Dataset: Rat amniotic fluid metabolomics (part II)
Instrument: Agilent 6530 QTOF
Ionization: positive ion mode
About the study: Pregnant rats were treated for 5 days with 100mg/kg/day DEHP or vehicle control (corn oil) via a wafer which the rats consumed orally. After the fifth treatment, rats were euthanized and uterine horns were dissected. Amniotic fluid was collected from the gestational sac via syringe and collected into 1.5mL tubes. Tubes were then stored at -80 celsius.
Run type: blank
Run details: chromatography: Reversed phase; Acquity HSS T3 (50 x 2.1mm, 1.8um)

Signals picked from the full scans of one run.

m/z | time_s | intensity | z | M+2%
856.570 | 1451 | 4.6e3 | 1 | 39
129.979 | 1451 | 4.6e3 | - | -
127.956 | 1451 | 4.3e3 | - | -
145.955 | 1452 | 1.7e4 | - | -
168.983 | 1452 | 1.6e4 | 1 | -
167.013 | 1452 | 1.4e4 | 1 | -
750.044 | 1452 | 1.2e4 | 2 | -
140.996 | 1452 | 1.2e4 | - | -
794.564 | 1452 | 1.0e4 | 1 | -
378.273 | 1452 | 9.2e3 | 2 | -
116.986 | 1452 | 7.8e3 | - | -
739.569 | 1452 | 7.7e3 | - | -
740.562 | 1452 | 5.5e3 | - | -
751.042 | 1452 | 5.4e3 | - | -
780.040 | 1452 | 4.7e3 | - | -
142.992 | 1452 | 4.6e3 | - | -
429.372 | 1452 | 4.2e3 | 1 | -
416.761 | 1452 | 4.2e3 | 2 | -
469.367 | 1452 | 4.1e3 | 1 | -
854.560 | 1452 | 3.9e3 | 1 | -
158.012 | 1452 | 3.8e3 | - | -
761.021 | 1452 | 3.8e3 | - | -
776.539 | 1452 | 2.0e4 | 2 | -
816.529 | 1452 | 1.4e4 | 1 | 24
141.960 | 1452 | 6.1e3 | - | -
786.023 | 1452 | 5.3e3 | - | -
450.299 | 1452 | 4.8e3 | - | -
737.046 | 1452 | 3.9e3 | 2 | -
752.028 | 1453 | 1.9e4 | - | -
738.044 | 1453 | 1.0e4 | 2 | -
738.541 | 1453 | 8.9e3 | - | -
311.153 | 1453 | 5.4e3 | - | -
404.761 | 1453 | 5.0e3 | 2 | -
772.559 | 1453 | 3.6e3 | - | -
372.273 | 1453 | 2.4e4 | 2 | -
727.572 | 1453 | 2.1e4 | 1 | -
792.544 | 1453 | 8.9e3 | 1 | -
771.569 | 1453 | 6.7e3 | - | -
822.530 | 1453 | 5.9e3 | - | -
792.041 | 1453 | 4.6e3 | - | -
